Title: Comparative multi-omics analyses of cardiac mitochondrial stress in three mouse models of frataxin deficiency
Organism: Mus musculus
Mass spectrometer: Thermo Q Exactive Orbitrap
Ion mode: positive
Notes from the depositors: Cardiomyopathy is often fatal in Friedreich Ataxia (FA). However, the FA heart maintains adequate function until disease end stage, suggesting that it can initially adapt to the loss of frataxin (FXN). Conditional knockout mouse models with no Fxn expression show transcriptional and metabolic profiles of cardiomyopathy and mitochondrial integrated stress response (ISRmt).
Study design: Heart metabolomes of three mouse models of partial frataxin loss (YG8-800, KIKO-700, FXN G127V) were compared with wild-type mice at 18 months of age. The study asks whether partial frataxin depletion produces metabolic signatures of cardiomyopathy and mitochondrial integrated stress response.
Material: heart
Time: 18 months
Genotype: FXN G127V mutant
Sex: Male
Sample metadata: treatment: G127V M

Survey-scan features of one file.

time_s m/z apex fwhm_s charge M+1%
460 153.139 3.2e4 71 - -
462 266.031 9.8e4 14 - -
462 326.083 7.7e4 17 - -
462 259.102 4.1e4 8 - -
462 149.019 3.8e4 10 - -
462 326.040 3.0e4 14 - -
462 309.069 2.7e4 13 - -
462 241.167 2.4e4 6 - -
462 165.102 2.4e4 22 - -
463 160.037 1.2e5 14 - -
463 303.065 9.1e4 18 - -
463 229.174 3.5e4 26 - -
463 424.064 3.2e4 14 - -
463 83.063 2.7e4 9 - -
463 327.008 2.7e4 42 - -
463 206.992 2.5e4 30 - -
464 196.108 3.0e5 14 - -
464 146.118 6.9e4 31 - -
464 138.061 5.2e4 14 - -
464 151.056 4.1e4 14 - -
464 123.079 4.1e4 63 - -
464 132.081 3.6e4 14 - -
464 247.067 3.6e4 17 - -
464 114.070 3.3e4 27 - -
464 133.076 3.1e4 92 - -
464 192.102 3.1e4 10 - -
464 328.114 2.8e4 12 - -
465 138.091 1.5e5 28 - -
465 292.176 1.3e5 12 - -
465 123.092 9.0e4 29 - -
465 204.134 7.4e4 14 - -
465 150.052 6.6e4 6 - -
465 227.223 5.7e4 58 - -
465 172.119 4.4e4 55 - -
465 111.092 4.0e4 87 - -
465 365.128 3.6e4 12 - -
465 118.123 3.5e4 62 - -
465 170.060 3.4e4 14 - -
465 117.114 3.1e4 51 - -
465 284.071 2.9e4 10 - -
467 302.146 3.2e5 12 1 12
467 194.103 2.9e5 13 - -
467 146.060 1.6e5 17 - -
467 487.179 1.5e5 8 1 19
467 176.092 1.5e5 15 - -
467 342.061 9.7e4 15 - -
467 122.547 7.7e4 12 - -
467 158.081 7.3e4 36 - -
467 118.065 7.0e4 17 - -
467 145.097 4.8e4 90 - -
467 180.102 4.3e4 38 - -
467 325.047 4.0e4 14 - -
467 344.092 2.5e4 9 - -
468 104.053 2.6e5 13 - -
468 282.049 1.1e5 12 - -
468 194.022 1.1e5 14 - -
468 194.085 6.7e4 53 - -
468 159.092 6.5e4 14 - -
468 304.070 6.4e4 17 - -
468 383.087 6.0e4 14 - -
468 287.088 5.3e4 18 - -
468 509.161 4.8e4 8 - -
468 273.076 4.5e4 13 - -
468 392.095 3.8e4 10 - -
468 314.009 3.7e4 12 - -
468 130.061 3.7e4 28 - -
468 288.093 3.6e4 14 - -
468 359.038 3.6e4 10 - -
468 322.081 2.9e4 12 - -
468 414.077 2.7e4 9 - -
468 176.071 2.5e4 34 - -
469 220.118 2.9e5 13 1 12
469 232.049 2.1e5 14 1 14
469 289.053 1.7e5 13 - -
469 254.031 1.4e5 15 - -
469 270.058 1.3e5 14 - -
469 311.035 1.2e5 14 - -
469 249.061 8.0e4 17 - -
469 117.066 5.2e4 91 - -
469 337.056 4.6e4 8 - -
469 336.034 4.0e4 14 - -
469 367.143 3.9e4 6 - -
469 148.133 3.4e4 20 - -
469 184.145 3.2e4 19 - -
469 153.090 3.1e4 41 - -
469 145.134 3.1e4 63 - -
469 300.033 2.8e4 14 - -
469 165.058 2.7e4 29 - -
469 321.079 2.7e4 8 - -
469 183.033 2.7e4 45 - -
469 227.061 2.6e4 79 - -
469 135.092 2.5e4 31 - -
471 224.113 2.2e5 17 1 11
471 248.027 7.5e4 14 - -
471 165.114 7.2e4 82 - -
471 98.975 6.5e4 91 - -
471 151.058 6.2e4 10 - -
471 270.009 4.8e4 13 - -
471 295.057 4.2e4 14 - -
471 352.011 4.1e4 14 - -
